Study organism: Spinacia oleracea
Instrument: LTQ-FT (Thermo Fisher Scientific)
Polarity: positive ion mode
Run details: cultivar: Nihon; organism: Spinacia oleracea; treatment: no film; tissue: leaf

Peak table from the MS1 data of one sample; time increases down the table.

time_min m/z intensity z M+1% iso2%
18.02 489.774 1.5e4 2 56 -
18.02 490.025 1.4e4 - - -
18.02 642.223 8.0e3 - - -
18.02 392.421 7.9e3 - - -
18.05 1106.480 1.0e4 - - -
18.05 1106.280 1.0e4 - - -
18.08 392.220 1.1e4 - - -
18.08 921.412 1.0e4 - - -
18.08 1382.089 9.9e3 - - -
18.11 803.226 2.1e4 - - -
18.11 614.308 1.3e4 - - -
18.11 394.911 7.4e3 - - -
18.14 909.367 8.7e3 - - -
18.14 318.118 7.3e3 - - -
18.17 810.889 1.1e4 1 21 -
18.17 812.418 1.1e4 - - -
18.20 580.126 2.7e4 - - -
18.20 645.251 2.6e4 1 21 -
18.20 579.959 2.5e4 3 73 -
18.20 611.288 1.9e4 1 11 -
18.20 695.549 1.9e4 - - -
18.20 288.135 1.9e4 - - -
18.20 236.184 1.9e4 - - -
18.20 696.150 1.8e4 - - -
18.20 696.350 1.6e4 - - -
18.20 614.284 1.6e4 - - -
18.20 1105.688 1.1e4 - - -
18.20 580.460 1.0e4 - - -
18.20 541.281 1.0e4 - - -
18.20 579.791 9.3e3 - - -
18.20 308.001 8.9e3 - - -
18.23 460.712 9.5e3 - - -
18.23 425.274 9.4e3 - - -
18.23 469.355 8.4e3 1 50 -
18.29 350.117 1.9e4 - - -
18.29 691.056 1.5e4 - - -
18.29 614.271 1.5e4 - - -
18.29 552.847 1.3e4 - - -
18.29 789.772 1.2e4 - - -
18.29 1053.719 1.2e4 3 198 -
18.29 502.589 9.2e3 - - -
18.29 460.707 9.1e3 - - -
18.29 425.268 8.8e3 - - -
18.32 674.142 1.7e4 - - -
18.32 1140.660 7.1e3 - - -
18.35 369.166 1.7e4 - - -
18.35 457.113 1.4e4 - - -
18.35 309.998 9.9e3 - - -
18.38 394.901 1.2e4 - - -
18.38 425.278 1.1e4 - - -
18.38 249.206 7.4e3 - - -
18.41 552.860 1.5e4 - - -
18.41 502.601 1.1e4 - - -
18.41 460.717 9.9e3 - - -
18.41 551.854 8.0e3 2 53 -
18.41 368.575 7.8e3 - - -
18.44 440.149 2.1e4 - - -
18.47 519.172 1.1e4 - - -
18.47 399.165 1.0e4 - - -
18.47 469.354 9.5e3 - - -
18.47 308.001 9.2e3 - - -
18.47 818.272 8.5e3 - - -
18.47 381.036 8.4e3 - - -
18.50 614.290 2.3e4 - - -
18.50 394.906 1.5e4 - - -
18.50 425.283 1.4e4 - - -
18.50 368.578 1.0e4 - - -
18.50 620.081 7.3e3 - - -
18.53 691.074 2.6e4 - - -
18.53 496.725 2.5e4 2 53 -
18.53 540.948 2.5e4 3 56 -
18.53 789.798 2.1e4 - - -
18.53 728.119 2.1e4 2 74 -
18.53 552.865 2.0e4 - - -
18.53 728.370 2.0e4 - - -
18.53 921.426 1.5e4 - - -
18.53 502.606 1.5e4 - - -
18.53 460.722 1.3e4 - - -
18.53 1382.102 1.3e4 - - -
18.53 394.908 1.3e4 - - -
18.53 1105.702 1.3e4 - - -
18.53 1117.688 1.1e4 - - -
18.53 551.352 1.1e4 - - -
18.53 1117.893 1.0e4 - - -
18.53 539.598 8.4e3 - - -
18.53 345.161 7.8e3 - - -
18.56 1118.088 1.1e4 - - -
18.56 472.057 1.0e4 - - -
18.58 951.263 2.6e4 1 49 -
18.58 573.314 1.1e4 - - -
18.58 266.233 7.6e3 - - -
18.61 405.207 8.0e3 - - -
18.64 308.001 7.7e3 - - -
18.67 350.117 2.3e4 - - -
18.67 614.315 2.1e4 - - -
18.67 394.921 1.5e4 - - -
18.67 502.621 1.5e4 - - -
18.67 368.593 1.2e4 - - -
18.67 249.206 8.4e3 - - -
18.69 800.273 2.6e4 - - -
